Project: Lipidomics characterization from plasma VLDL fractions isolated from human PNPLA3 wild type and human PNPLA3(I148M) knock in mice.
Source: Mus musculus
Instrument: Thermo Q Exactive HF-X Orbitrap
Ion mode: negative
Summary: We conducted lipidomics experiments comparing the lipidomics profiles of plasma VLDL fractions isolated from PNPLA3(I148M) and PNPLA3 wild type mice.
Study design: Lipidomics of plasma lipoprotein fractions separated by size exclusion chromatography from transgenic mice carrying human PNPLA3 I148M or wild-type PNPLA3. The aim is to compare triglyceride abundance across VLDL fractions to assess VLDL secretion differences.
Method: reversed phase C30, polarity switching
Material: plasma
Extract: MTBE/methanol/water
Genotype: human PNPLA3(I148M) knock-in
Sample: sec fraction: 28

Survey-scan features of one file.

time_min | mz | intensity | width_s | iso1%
5.05 | 251.0918 | 1.0e5 | 15 | -
5.05 | 572.8222 | 8.7e4 | 11 | -
5.05 | 566.8936 | 8.6e4 | 15 | -
5.05 | 328.9044 | 8.3e4 | 8 | -
5.05 | 249.2140 | 8.2e4 | 26 | -
5.07 | 552.8776 | 3.9e5 | 11 | -
5.07 | 538.8615 | 3.7e5 | 9 | 12
5.07 | 426.9684 | 3.3e5 | 10 | -
5.07 | 550.8808 | 3.2e5 | 11 | 18
5.07 | 554.8742 | 3.2e5 | 14 | 17
5.07 | 568.8930 | 2.7e5 | 27 | -
5.07 | 536.8647 | 2.7e5 | 11 | -
5.07 | 640.8108 | 2.3e5 | 19 | -
5.07 | 582.9095 | 2.3e5 | 20 | -
5.07 | 249.0019 | 2.0e5 | 11 | -
5.07 | 540.9240 | 1.9e5 | 12 | -
5.07 | 514.9219 | 1.9e5 | 12 | -
5.07 | 602.8547 | 1.7e5 | 17 | -
5.07 | 576.8822 | 1.6e5 | 15 | -
5.07 | 586.8383 | 1.6e5 | 9 | -
5.07 | 486.9523 | 1.5e5 | 10 | -
5.07 | 632.8835 | 1.5e5 | 19 | -
5.07 | 249.9639 | 1.5e5 | 12 | -
5.07 | 466.9449 | 1.5e5 | 11 | -
5.07 | 506.8718 | 1.5e5 | 9 | -
5.07 | 480.9606 | 1.5e5 | 10 | -
5.07 | 548.8833 | 1.2e5 | 16 | -
5.07 | 504.8763 | 1.2e5 | 7 | -
5.07 | 534.8675 | 1.1e5 | 13 | -
5.07 | 225.0051 | 1.1e5 | 21 | -
5.07 | 564.8963 | 9.8e4 | 9 | -
5.07 | 470.9135 | 8.5e4 | 23 | -
5.07 | 530.9345 | 8.5e4 | 12 | -
5.07 | 894.9447 | 7.8e4 | 8 | -
5.08 | 608.8462 | 3.9e5 | 22 | -
5.08 | 279.2335 | 3.7e5 | 7 | 15
5.08 | 654.8262 | 3.5e5 | 29 | 21
5.08 | 536.9295 | 3.4e5 | 21 | -
5.08 | 538.9268 | 3.3e5 | 19 | -
5.08 | 550.9455 | 2.9e5 | 18 | -
5.08 | 482.9579 | 2.7e5 | 10 | 17
5.08 | 249.0061 | 2.3e5 | 13 | -
5.08 | 652.8289 | 2.3e5 | 26 | -
5.08 | 248.9451 | 2.2e5 | 13 | -
5.08 | 534.9320 | 2.0e5 | 18 | 23
5.08 | 456.8981 | 1.9e5 | 11 | -
5.08 | 610.8434 | 1.8e5 | 25 | -
5.08 | 384.9360 | 1.7e5 | 13 | -
5.08 | 588.8359 | 1.5e5 | 8 | -
5.08 | 844.9494 | 1.4e5 | 9 | -
5.08 | 494.8530 | 1.4e5 | 7 | -
5.08 | 584.8413 | 1.3e5 | 8 | -
5.08 | 600.9197 | 1.3e5 | 24 | -
5.08 | 548.9484 | 1.3e5 | 21 | -
5.08 | 668.8416 | 1.2e5 | 26 | -
5.08 | 490.8592 | 1.2e5 | 15 | -
5.08 | 460.8921 | 1.1e5 | 10 | -
5.08 | 532.9318 | 1.1e5 | 10 | -
5.08 | 472.9107 | 9.0e4 | 18 | -
5.08 | 686.7905 | 8.3e4 | 21 | -
5.10 | 212.9790 | 1.0e5 | 33 | -
5.10 | 688.9578 | 8.9e4 | 9 | -
5.13 | 248.9054 | 3.7e5 | 11 | -
5.17 | 225.0076 | 7.8e4 | 12 | -
5.22 | 249.0063 | 2.4e5 | 6 | -
5.28 | 348.8591 | 1.6e5 | 3 | -
5.28 | 490.8589 | 7.8e4 | 42 | -
5.32 | 248.9973 | 2.3e5 | 186 | -
5.38 | 225.7956 | 7.9e4 | 26 | -
5.43 | 347.8759 | 1.4e5 | 32 | -
5.44 | 249.0069 | 1.9e5 | 9 | -
5.49 | 222.8976 | 9.4e4 | 24 | -
5.50 | 248.9056 | 3.3e5 | 15 | -
5.50 | 249.0029 | 2.0e5 | 7 | -
5.50 | 248.9393 | 1.8e5 | 11 | -
5.55 | 248.9495 | 2.1e5 | 81 | -
5.56 | 352.8543 | 2.1e5 | 4 | -
5.56 | 236.9297 | 1.1e5 | 10 | -
5.56 | 225.8972 | 1.0e5 | 8 | -
5.58 | 248.7306 | 1.2e5 | 16 | -
5.59 | 230.9561 | 7.9e4 | 34 | -
5.64 | 225.0066 | 1.0e5 | 16 | -
5.65 | 249.0063 | 2.0e5 | 5 | -
5.69 | 582.3784 | 1.3e5 | 17 | -
5.74 | 249.0101 | 9.0e4 | 7 | -
5.80 | 249.0032 | 2.2e5 | 12 | -
5.80 | 229.0080 | 8.4e4 | 10 | -
5.80 | 242.1766 | 8.0e4 | 55 | -
5.83 | 296.9820 | 3.3e5 | 81 | -
5.87 | 248.8959 | 2.5e5 | 4 | -
5.87 | 249.0063 | 2.1e5 | 6 | -
5.90 | 225.0023 | 1.1e5 | 31 | -
5.92 | 249.0410 | 3.0e5 | 7 | -
5.92 | 554.3836 | 1.9e5 | 9 | -
6.02 | 464.3157 | 1.5e5 | 9 | -
6.02 | 522.9105 | 7.9e4 | 7 | -
6.12 | 225.0046 | 9.9e4 | 12 | -
6.16 | 466.3311 | 2.2e5 | 9 | 29
6.36 | 249.0021 | 2.7e5 | 39 | -
6.42 | 248.9538 | 3.8e5 | 33 | -
